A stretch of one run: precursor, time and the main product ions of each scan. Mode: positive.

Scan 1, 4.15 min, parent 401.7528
70.0633(122)
86.0925(125)
110.0676(558)
138.0595(68)
166.0556(273)
178.1283(171)
183.1437(132)
211.1381(90)
223.1485(629)
224.1521(124)
229.1510(201)
233.1333(72)
234.1167(217)
235.1196(50)
251.1430(999)
252.1454(228)
261.1262(98)
279.1369(61)
330.1820(45)
364.2233(293)
365.2247(53)
376.1854(157)

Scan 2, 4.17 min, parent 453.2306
70.0629(116)
72.0784(88)
86.0933(59)
120.0769(999)
121.0782(60)
136.0735(80)
143.1140(164)
166.0820(394)
167.0868(69)
171.1069(132)
199.1019(280)
201.1176(61)
217.1275(724)
218.1303(145)
227.0958(562)
228.0979(81)
245.1232(456)
246.1237(88)
268.1592(106)
298.1644(60)
326.1631(142)
443.2156(62)

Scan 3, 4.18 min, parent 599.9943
86.0939(161)
101.0676(109)
120.0768(383)
129.0983(231)
132.0976(224)
136.0717(999)
137.0744(86)
183.1439(442)
207.1064(122)
211.1386(175)
231.1642(109)
235.1010(103)
235.1371(100)
244.1223(138)
264.1269(83)
339.1943(265)
478.2179(109)
533.7864(89)
568.3154(99)
582.3124(103)
582.8123(87)
591.2987(162)

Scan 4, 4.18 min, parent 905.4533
136.0718(64)
199.1016(84)
217.1278(163)
227.0958(324)
245.1220(195)
265.1460(94)
268.1604(138)
326.1628(372)
327.1628(93)
387.2302(94)
415.2251(83)
471.2129(145)
491.2372(999)
492.2404(250)
570.2755(112)
571.2794(55)
638.3012(95)
735.3533(558)
736.3580(287)
737.3561(65)
740.3734(110)
905.4493(311)

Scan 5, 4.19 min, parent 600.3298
84.0423(86)
86.0944(145)
101.0679(99)
120.0771(396)
129.0979(301)
132.0980(225)
136.0714(999)
137.0743(93)
183.1444(391)
207.1068(101)
211.1393(172)
231.1642(99)
235.1383(88)
244.1227(141)
339.1949(246)
444.2403(67)
478.2169(95)
519.7899(83)
533.7886(76)
568.3154(118)
582.3160(85)
591.2973(121)

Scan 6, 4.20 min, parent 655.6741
70.0640(85)
86.0930(70)
120.0769(991)
121.0808(112)
129.0976(146)
136.0727(71)
141.0976(151)
169.0924(265)
186.1181(68)
199.1037(140)
217.1272(340)
219.1436(999)
220.1466(142)
227.0968(335)
228.1006(89)
244.0848(72)
245.1224(164)
247.1378(456)
315.1573(72)
318.1719(77)
326.1628(229)
445.2295(63)

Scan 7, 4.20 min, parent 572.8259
70.0637(112)
86.0945(76)
110.0666(193)
120.0789(122)
129.0988(117)
136.0714(180)
180.0968(124)
183.1452(100)
199.1388(87)
201.1183(118)
227.0953(76)
229.1087(84)
229.1485(999)
230.1491(135)
244.1223(158)
245.1221(82)
251.1430(125)
259.1219(91)
343.1540(145)
355.2534(76)
565.2916(127)
566.2993(95)

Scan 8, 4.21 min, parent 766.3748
120.0773(524)
159.1087(504)
269.1010(526)
310.1319(508)
338.1637(434)
380.1622(702)
380.6638(335)
392.1850(298)
395.2209(360)
397.1537(531)
407.1814(999)
425.1906(567)
485.2269(582)
533.7537(310)
632.8011(311)
655.3518(524)
673.3282(628)
682.3320(683)
682.8330(429)
747.8504(615)
748.3540(420)
759.3162(383)

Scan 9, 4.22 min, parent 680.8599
70.0633(59)
110.0678(85)
171.0716(48)
183.1443(42)
189.0817(88)
217.0761(191)
223.1493(43)
229.1488(999)
230.1521(147)
244.0869(25)
251.1440(69)
316.1425(58)
343.1527(36)
365.1838(45)
445.1827(33)
461.2753(30)
478.2661(27)
494.2207(42)
559.2213(58)
593.2908(29)
607.3058(44)
672.3030(50)

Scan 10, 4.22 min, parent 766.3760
120.0768(447)
159.1080(390)
269.0989(550)
310.1307(367)
323.1643(293)
338.1637(290)
380.1643(467)
392.1805(426)
395.2193(332)
397.1547(493)
407.1829(999)
425.1909(395)
485.2284(531)
655.3461(356)
673.3260(428)
673.8288(320)
682.3325(430)
682.8340(281)
683.3320(282)
747.8527(488)
748.3519(398)
759.3160(374)

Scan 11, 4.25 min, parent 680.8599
70.0635(60)
110.0674(90)
171.0713(48)
183.1449(43)
189.0823(94)
217.0757(180)
223.1500(44)
229.1487(999)
230.1522(141)
244.0846(24)
251.1437(68)
316.1424(49)
343.1510(37)
365.1840(48)
445.1824(40)
461.2754(33)
478.2646(24)
494.2217(43)
559.2224(48)
593.2893(28)
607.3015(44)
672.3027(56)

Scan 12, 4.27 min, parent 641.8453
101.0676(181)
130.0615(350)
159.0872(999)
160.0905(139)
185.0869(149)
187.0811(110)
204.1079(141)
231.1638(208)
242.1436(115)
256.1231(155)
273.1480(135)
297.1481(345)
298.1111(206)
315.1376(236)
384.1784(647)
385.1811(136)
410.2290(150)
469.2652(141)
497.2597(505)
498.2620(138)
610.3401(280)
611.3428(115)

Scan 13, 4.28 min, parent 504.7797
86.0940(143)
101.0678(81)
132.0981(108)
136.0715(999)
137.0745(108)
183.1443(528)
184.1456(52)
211.1385(319)
228.1647(60)
242.1432(52)
247.1010(87)
249.1530(256)
264.1270(114)
277.1484(79)
292.1218(71)
307.1384(59)
311.1989(54)
339.1939(564)
340.1955(110)
474.2606(56)
502.2522(146)
503.2554(51)

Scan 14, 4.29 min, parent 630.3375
70.0630(102)
86.0942(41)
110.0667(129)
136.0707(35)
180.0958(52)
187.1031(375)
211.1391(49)
215.0953(75)
223.1491(60)
229.1485(999)
230.1513(140)
231.1571(57)
244.0855(55)
251.1440(48)
344.1367(66)
365.1812(37)
458.1757(103)
461.2586(72)
494.2220(50)
543.2662(39)
571.2596(83)
607.3024(52)

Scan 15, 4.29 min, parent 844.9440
86.0939(324)
183.1428(431)
211.1390(472)
216.0920(748)
217.0767(999)
217.1283(335)
234.1024(699)
235.1385(281)
242.1452(400)
245.1212(284)
263.1323(217)
324.2204(301)
347.1821(280)
452.2751(340)
557.3121(631)
567.2910(232)
615.3137(574)
615.8173(387)
671.8613(273)
728.3946(223)
809.3611(412)
844.9406(241)

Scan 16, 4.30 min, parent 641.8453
84.0422(106)
101.0679(219)
130.0615(394)
132.0976(122)
159.0873(999)
185.0873(131)
187.0810(130)
204.1069(175)
231.1641(167)
242.1440(128)
256.1225(151)
273.1490(145)
297.1473(376)
298.1120(181)
315.1350(192)
384.1783(713)
385.1788(122)
410.2314(148)
469.2655(127)
497.2591(523)
498.2616(180)
610.3403(259)

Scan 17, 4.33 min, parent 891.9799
136.0718(647)
169.1289(222)
181.0922(391)
183.1442(151)
197.1232(206)
211.1385(166)
258.1012(138)
264.1273(109)
275.0956(176)
292.1222(999)
293.1243(150)
310.2047(111)
342.2306(411)
421.1615(679)
422.1637(143)
617.2784(128)
681.4015(316)
681.9028(239)
682.4048(114)
730.3593(162)
745.9222(102)
891.9809(843)

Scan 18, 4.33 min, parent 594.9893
70.0633(143)
86.0939(123)
132.0974(148)
136.0716(999)
137.0743(99)
169.1285(320)
181.0925(483)
183.1447(207)
197.1244(173)
211.1391(125)
258.1016(96)
275.0943(147)
280.1563(59)
292.1224(539)
293.1263(101)
310.2018(66)
342.2305(98)
410.2418(63)
421.1611(274)
422.1627(76)
510.7899(57)
518.2173(66)

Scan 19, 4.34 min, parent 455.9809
70.0638(61)
91.0517(65)
119.0456(60)
120.0759(70)
136.0711(999)
137.0747(96)
169.1289(142)
181.0905(298)
197.1206(60)
202.0800(119)
260.1303(63)
275.0957(74)
292.1205(291)
293.1302(65)
321.2103(76)
338.1211(64)
395.6714(61)
409.1934(72)
421.1587(125)
422.1591(62)
423.6942(59)
424.1865(112)

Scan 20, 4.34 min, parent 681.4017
70.0624(168)
86.0938(236)
169.1282(999)
170.1328(158)
183.1437(592)
185.1616(366)
197.1248(702)
211.1378(376)
213.1546(241)
231.1651(314)
270.1732(158)
310.2033(193)
342.2339(172)
376.2041(158)
410.2442(169)
461.2564(169)
461.7543(165)
462.2653(165)
510.7879(450)
511.2930(232)
567.3294(249)
681.4028(368)

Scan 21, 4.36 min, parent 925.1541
86.0937(171)
101.0668(171)
130.0604(219)
159.0868(999)
183.1428(219)
204.1079(191)
211.1385(351)
231.1633(317)
233.1216(221)
261.1166(217)
298.1103(296)
315.1364(470)
359.2160(152)
374.1968(245)
743.3906(184)
743.7248(233)
848.1024(201)
848.4359(280)
848.7693(254)
881.4531(297)
881.7891(262)
925.1550(462)

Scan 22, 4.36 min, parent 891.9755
136.0715(940)
169.1282(566)
181.0915(440)
183.1448(250)
197.1227(548)
211.1373(347)
264.1259(196)
265.1104(317)
275.0962(208)
292.1203(819)
293.1059(591)
310.2036(255)
342.2302(721)
343.2333(189)
421.1596(646)
422.1456(406)
681.3972(500)
681.9005(475)
682.4058(200)
730.3535(186)
731.3474(213)
891.9729(999)

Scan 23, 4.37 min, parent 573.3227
120.0783(40)
147.1125(31)
149.1268(28)
159.1122(132)
161.1263(56)
169.1280(44)
173.1297(41)
181.1180(36)
185.1264(32)
207.1323(33)
213.1577(47)
273.1759(34)
313.2071(45)
319.2309(32)
337.2432(113)
338.2451(28)
343.2559(30)
355.2532(999)
356.2561(225)
357.2577(30)
373.2621(271)
374.2669(55)

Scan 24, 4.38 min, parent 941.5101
136.0711(385)
169.1283(110)
181.0916(240)
197.1224(112)
211.1376(119)
231.1635(127)
275.0947(102)
292.1207(645)
293.1237(100)
421.1599(515)
422.1629(114)
441.2947(211)
615.8531(120)
617.2758(120)
730.3564(185)
730.9321(206)
731.4332(156)
825.9299(188)
826.4311(173)
882.4707(143)
882.9719(145)
941.5105(999)

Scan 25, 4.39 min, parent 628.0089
70.0630(109)
86.0934(263)
118.0819(79)
136.0710(999)
137.0741(89)
169.1285(228)
181.0915(504)
183.1434(121)
197.1226(179)
211.1370(70)
231.1635(319)
258.1006(127)
264.1257(82)
275.0946(160)
292.1205(686)
293.1246(123)
310.2047(58)
421.1599(325)
422.1632(83)
510.7878(84)
518.2092(57)
617.2750(79)

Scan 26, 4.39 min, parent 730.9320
70.0630(98)
86.0933(98)
169.1283(999)
170.1315(109)
183.1442(143)
197.1227(771)
198.1259(89)
211.1382(144)
231.1640(215)
310.2032(173)
367.2236(115)
441.2931(119)
510.7882(268)
511.2904(163)
559.3143(305)
559.8157(227)
615.8538(320)
616.3554(246)
616.8562(122)
672.3958(183)
672.8959(157)
730.9317(415)

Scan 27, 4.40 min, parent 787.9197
86.0935(31)
110.0678(59)
136.0690(34)
183.1432(32)
187.1387(703)
188.1422(79)
215.1323(261)
216.1342(37)
217.0762(35)
229.1481(999)
230.1499(142)
251.1431(48)
316.1777(53)
365.1833(37)
431.2013(87)
439.2772(45)
461.2705(32)
494.2222(46)
530.2699(31)
607.3016(36)
608.3050(32)
787.9212(49)

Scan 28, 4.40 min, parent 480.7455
70.0631(52)
72.0780(45)
84.0415(42)
86.0939(84)
119.0446(50)
136.0712(999)
137.0748(105)
147.0379(77)
167.0779(43)
169.1288(79)
181.0918(241)
202.0798(43)
227.0967(49)
264.1263(45)
275.0948(67)
292.1198(205)
293.1238(54)
338.1269(47)
421.1596(89)
457.7195(119)
458.2180(74)
471.7141(53)

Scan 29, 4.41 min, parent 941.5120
136.0715(412)
169.1285(121)
181.0919(260)
197.1229(130)
211.1380(130)
231.1640(137)
275.0951(115)
292.1215(699)
293.1244(106)
421.1610(564)
422.1641(117)
441.2958(229)
615.8550(135)
617.2772(130)
730.3581(189)
730.9330(214)
731.4349(157)
825.9325(180)
826.4337(171)
882.4729(144)
882.9747(139)
941.5128(999)

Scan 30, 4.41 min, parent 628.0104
70.0629(118)
86.0938(300)
118.0818(89)
136.0715(999)
137.0750(75)
169.1287(257)
181.0920(484)
183.1440(300)
197.1226(173)
211.1378(169)
231.1639(272)
258.1007(117)
264.1272(85)
275.0952(146)
292.1214(642)
293.1249(98)
342.2299(124)
421.1615(284)
422.1630(78)
510.7904(77)
565.2961(79)
593.2869(134)

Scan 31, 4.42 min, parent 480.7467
70.0639(103)
86.0939(97)
91.0521(83)
119.0449(85)
120.0775(68)
136.0715(999)
137.0724(92)
147.0410(84)
167.0772(55)
169.1285(120)
181.0918(300)
191.1109(71)
202.0818(53)
227.0984(55)
275.0955(67)
292.1206(205)
338.1281(62)
359.1499(68)
421.1595(112)
436.7099(52)
457.7187(128)
458.2199(77)

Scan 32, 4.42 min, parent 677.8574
72.0780(144)
150.0524(397)
171.1437(685)
199.1028(208)
199.1382(999)
200.1427(179)
217.1269(172)
227.0955(601)
245.1211(148)
249.1204(204)
298.2049(168)
326.1615(312)
342.1701(374)
358.2047(170)
427.2598(193)
455.2544(390)
456.2531(216)
472.2797(157)
475.2096(236)
486.2580(167)
583.3087(839)
584.3105(199)

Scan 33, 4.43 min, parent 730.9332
70.0633(186)
169.1286(999)
170.1327(132)
183.1413(235)
197.1225(999)
211.1373(251)
231.1638(288)
310.2033(275)
355.2534(115)
367.2218(126)
441.2950(198)
510.7869(395)
511.2920(260)
559.3146(293)
559.8142(301)
601.8561(121)
615.8552(398)
616.3578(362)
672.4013(213)
672.9003(190)
673.3884(113)
730.9349(387)

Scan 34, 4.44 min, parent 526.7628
70.0633(79)
120.0771(999)
121.0799(100)
141.0978(90)
166.0814(378)
169.0924(185)
199.1024(248)
217.1278(466)
218.1306(63)
219.1434(419)
220.1467(62)
227.0966(527)
228.0999(70)
245.1216(368)
247.1372(262)
265.1475(84)
316.1574(115)
318.1728(121)
326.1623(136)
374.1617(93)
415.2228(86)
471.2115(151)

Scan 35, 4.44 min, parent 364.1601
72.0784(24)
103.0510(201)
120.0770(999)
121.0801(84)
166.0812(25)
219.1425(26)
221.0894(36)
222.0945(37)
228.0920(32)
230.0948(25)
262.1160(64)
275.1208(32)
284.1260(37)
285.1186(70)
317.1307(60)
319.0880(31)
326.1361(443)
327.1380(28)
335.1442(36)
340.1334(47)
341.1380(39)
349.1377(58)

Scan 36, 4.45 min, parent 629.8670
70.0629(141)
86.0940(290)
110.0677(165)
136.0715(999)
169.1283(317)
181.0912(391)
183.1437(612)
197.1232(241)
211.1366(306)
229.1108(160)
231.1639(238)
258.1023(113)
265.1121(163)
275.0950(160)
292.1218(577)
293.1075(148)
342.2300(364)
343.1533(220)
421.1605(226)
510.7929(117)
565.2959(158)
593.2881(305)

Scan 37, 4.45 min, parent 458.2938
70.0641(97)
110.0679(163)
120.0776(322)
166.0557(183)
178.1275(92)
180.0963(172)
183.1434(179)
199.1003(82)
211.1363(135)
217.1262(129)
223.1507(208)
227.0958(198)
233.1328(105)
234.1177(206)
245.1248(130)
251.1434(999)
252.1464(165)
261.1268(83)
364.2230(601)
365.2248(119)
376.1880(325)
377.1926(98)

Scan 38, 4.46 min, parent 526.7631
70.0634(78)
120.0770(999)
121.0798(83)
141.0978(90)
166.0821(313)
169.0926(181)
199.1024(227)
217.1279(454)
218.1311(73)
219.1435(379)
220.1465(67)
227.0970(488)
245.1219(353)
246.1249(63)
247.1374(260)
265.1482(72)
316.1574(105)
318.1731(99)
326.1629(130)
374.1630(93)
415.2227(69)
471.2118(126)

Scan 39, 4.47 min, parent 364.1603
72.0791(28)
91.0513(27)
103.0510(155)
120.0772(999)
121.0810(96)
171.0730(33)
213.0883(36)
221.0881(30)
222.0991(32)
226.0826(33)
228.0972(35)
235.0834(37)
244.0926(27)
275.1257(32)
284.1317(31)
285.1199(53)
317.1305(70)
319.0888(46)
326.1362(365)
327.1353(30)
341.1439(32)
349.1437(53)

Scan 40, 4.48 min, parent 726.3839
150.0540(191)
169.1291(260)
197.1232(537)
199.1024(364)
227.0968(999)
228.0993(132)
249.1202(241)
295.1818(143)
296.1894(708)
297.1924(154)
326.1629(411)
342.1731(288)
395.2551(339)
425.2554(106)
427.2598(110)
455.2535(317)
475.2099(536)
476.2144(142)
492.3047(159)
555.3169(112)
583.3091(546)
584.3102(199)

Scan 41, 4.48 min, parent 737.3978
70.0631(85)
110.0679(96)
183.1443(577)
189.0818(127)
211.1387(503)
217.0762(327)
245.1801(184)
251.1440(95)
316.1430(126)
342.2304(999)
343.2335(207)
461.2749(79)
461.7238(109)
510.2490(93)
559.2214(81)
566.7888(110)
567.2903(80)
607.3055(92)
615.3140(228)
615.8160(192)
616.3165(74)
672.3038(102)

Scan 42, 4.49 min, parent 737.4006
70.0632(111)
110.0679(139)
183.1444(700)
184.1470(84)
189.0821(154)
211.1389(578)
217.0764(397)
245.1798(214)
251.1438(129)
316.1424(140)
342.2305(999)
343.2336(212)
445.1825(86)
461.7234(120)
510.2492(94)
559.2220(107)
566.7892(109)
567.2926(83)
607.3043(92)
615.3152(209)
615.8165(177)
672.3041(129)

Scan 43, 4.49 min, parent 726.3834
86.0939(122)
150.0544(184)
169.1290(286)
197.1232(597)
199.1025(393)
227.0972(999)
228.1002(146)
249.1208(258)
295.1815(153)
296.1901(878)
297.1938(145)
326.1619(444)
342.1733(271)
395.2567(344)
427.2586(139)
455.2545(333)
472.2802(130)
475.2100(604)
476.2110(195)
492.3060(174)
583.3096(476)
584.3114(258)

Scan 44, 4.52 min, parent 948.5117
136.0714(183)
169.1290(255)
197.1233(247)
211.1382(199)
231.1638(229)
279.1270(755)
307.1213(847)
308.1254(158)
310.2046(163)
436.1607(574)
441.2956(349)
615.8550(206)
632.2767(205)
730.9336(361)
731.4350(321)
731.9388(153)
745.3568(278)
833.4324(193)
833.9329(223)
889.9738(161)
890.4741(207)
948.5109(999)

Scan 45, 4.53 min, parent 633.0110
70.0633(128)
86.0932(193)
116.0660(167)
136.0716(431)
169.1286(331)
183.1440(161)
197.1234(245)
202.0814(109)
211.1390(97)
231.1633(321)
273.0998(152)
279.1268(999)
280.1307(183)
307.1214(557)
308.1257(110)
310.2061(67)
329.1381(105)
436.1606(223)
496.7908(88)
510.7900(126)
511.2899(70)
533.2109(74)

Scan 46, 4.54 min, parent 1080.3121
129.0987(360)
130.0624(316)
136.0717(519)
159.0864(692)
231.1637(704)
233.1226(425)
261.1169(334)
292.1231(534)
315.1372(467)
420.1762(346)
635.3332(434)
699.3617(999)
699.8637(793)
772.8957(541)
773.3975(778)
773.8868(302)
815.4305(310)
829.4376(568)
829.9385(587)
830.4358(286)
928.4990(359)
1041.5852(383)

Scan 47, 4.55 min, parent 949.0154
136.0719(226)
169.1293(306)
197.1235(321)
211.1382(224)
231.1650(301)
279.1275(977)
280.1304(162)
307.1216(999)
310.2054(172)
324.2218(171)
436.1614(602)
441.2980(381)
615.8549(277)
616.3580(185)
632.2789(248)
730.9380(343)
731.4368(282)
745.3593(268)
833.4333(210)
833.9346(189)
889.9760(173)
949.0151(872)

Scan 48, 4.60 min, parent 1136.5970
147.0721(72)
197.1222(27)
245.1230(35)
260.1541(86)
296.1897(47)
342.1729(88)
427.2597(40)
455.2536(135)
456.2575(38)
504.2690(60)
537.2881(27)
601.3196(999)
602.3224(349)
603.3246(75)
638.3342(77)
700.3859(65)
887.9453(57)
888.4446(58)
888.9491(31)
933.5175(41)
1032.5846(86)
1033.5857(53)

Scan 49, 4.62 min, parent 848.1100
183.1440(356)
187.1389(910)
188.1424(99)
211.1384(361)
215.1336(410)
227.0958(137)
245.1796(107)
296.1884(85)
316.1782(93)
326.1628(85)
342.1734(76)
342.2300(999)
343.2331(223)
431.2029(155)
489.2262(97)
552.3618(95)
583.3091(165)
624.3541(97)
722.8791(80)
844.4652(118)
844.9635(231)
845.4647(125)

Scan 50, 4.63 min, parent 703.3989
70.0629(172)
86.0939(624)
136.0718(999)
169.1288(297)
181.0924(335)
183.1443(303)
197.1233(215)
199.1754(897)
211.1387(188)
227.1697(910)
231.1643(804)
258.1016(306)
292.1217(810)
293.1244(152)
390.2296(253)
405.2039(191)
421.1615(545)
518.2870(252)
534.2429(209)
647.3243(519)
648.3259(219)
683.3817(150)

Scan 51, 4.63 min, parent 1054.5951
136.0715(193)
199.1755(147)
227.1696(305)
258.1017(128)
292.1217(306)
390.2291(152)
407.2552(91)
421.1620(290)
441.2963(255)
518.2847(211)
534.2431(149)
619.3303(107)
647.3243(568)
648.3268(192)
730.9349(92)
843.4398(108)
939.0152(124)
939.5147(130)
956.5226(135)
995.5562(89)
996.0579(106)
1054.5952(999)

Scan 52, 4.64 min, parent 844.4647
183.1444(345)
187.1393(894)
188.1424(99)
211.1387(393)
212.1416(60)
215.1336(465)
245.1800(118)
316.1792(98)
342.2303(999)
343.2339(216)
431.2038(167)
494.2254(60)
502.2748(64)
530.2662(72)
552.3618(98)
607.3053(67)
673.8520(66)
722.3777(62)
722.8811(57)
778.9188(60)
779.4210(58)
844.4631(203)

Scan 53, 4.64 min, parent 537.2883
70.0631(100)
84.0426(82)
86.0942(294)
102.0512(94)
136.0717(999)
137.0752(129)
169.1298(124)
181.0927(220)
183.1434(87)
199.1765(331)
227.1701(193)
249.1519(95)
258.1003(83)
292.1212(225)
355.2524(231)
373.2623(97)
405.1999(60)
421.1649(80)
457.7193(67)
507.2553(70)
514.2629(87)
535.3495(102)

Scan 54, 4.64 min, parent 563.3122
70.0632(115)
86.0938(114)
110.0692(251)
132.0983(115)
142.1180(45)
183.1438(185)
187.1390(999)
188.1416(117)
189.0826(60)
211.1398(67)
215.1339(332)
217.0759(84)
244.0863(40)
251.1435(76)
316.1430(54)
342.2305(44)
343.1534(55)
365.1845(50)
494.2228(47)
503.2454(40)
512.2477(58)
561.3334(76)

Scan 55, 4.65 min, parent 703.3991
70.0634(144)
86.0938(784)
136.0713(999)
169.1289(262)
181.0928(399)
183.1443(283)
197.1231(175)
199.1759(821)
200.1772(123)
211.1383(162)
227.1694(857)
231.1641(684)
258.1022(298)
292.1225(746)
293.1236(140)
390.2283(210)
405.2044(174)
421.1632(432)
518.2856(209)
534.2440(170)
647.3256(399)
648.3278(151)

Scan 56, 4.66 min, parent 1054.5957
136.0715(288)
199.1758(251)
211.1386(128)
227.1699(488)
258.1015(213)
292.1220(466)
390.2283(232)
405.2014(126)
407.2563(148)
421.1618(409)
441.2959(354)
518.2858(290)
534.2437(190)
619.3289(144)
647.3237(717)
648.3272(233)
730.9349(128)
939.0152(141)
939.5162(160)
956.5236(143)
996.0587(125)
1054.5948(999)

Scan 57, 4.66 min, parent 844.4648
86.0949(70)
110.0679(80)
183.1434(384)
187.1391(977)
188.1436(123)
211.1387(420)
212.1431(72)
215.1332(533)
216.1351(59)
217.0771(77)
245.1798(122)
316.1802(120)
342.2303(999)
343.2345(180)
344.2340(60)
431.2029(157)
494.2238(64)
530.2688(94)
552.3615(71)
607.3038(74)
674.3560(61)
844.4670(150)

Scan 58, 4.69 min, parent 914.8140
197.1235(184)
199.1026(220)
201.1186(180)
226.1134(212)
227.0974(697)
249.1199(234)
296.1898(222)
326.1635(469)
340.1537(371)
342.1724(347)
453.2346(542)
455.2523(399)
475.2098(999)
476.2120(249)
583.3089(945)
584.3116(309)
635.3361(158)
638.3356(303)
653.3461(841)
654.3481(300)
809.3992(212)
908.4602(174)

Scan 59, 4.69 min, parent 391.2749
119.0828(378)
121.0972(209)
131.0792(271)
133.0968(347)
143.0808(286)
145.0973(669)
147.1126(353)
157.0976(369)
159.1120(380)
183.1104(214)
211.1423(386)
213.1562(246)
225.1604(393)
229.1544(228)
245.1466(381)
247.1620(348)
252.1776(245)
261.1776(220)
335.2296(364)
353.2384(999)
354.2440(247)
371.2476(647)

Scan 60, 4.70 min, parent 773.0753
136.0708(375)
150.0547(330)
199.1015(222)
200.1346(675)
217.1284(312)
227.0950(713)
228.1285(242)
235.1377(409)
245.1224(354)
249.1201(370)
296.1894(217)
326.1659(307)
340.1528(242)
342.1740(395)
353.2220(318)
427.2574(235)
455.2513(442)
475.2072(418)
583.3073(999)
584.3128(452)
638.3340(442)
700.3425(229)

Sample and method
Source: Mus musculus
Instrument: impact
Method: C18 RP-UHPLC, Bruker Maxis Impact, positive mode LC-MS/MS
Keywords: GNPS, Metabolomics, mus musculus
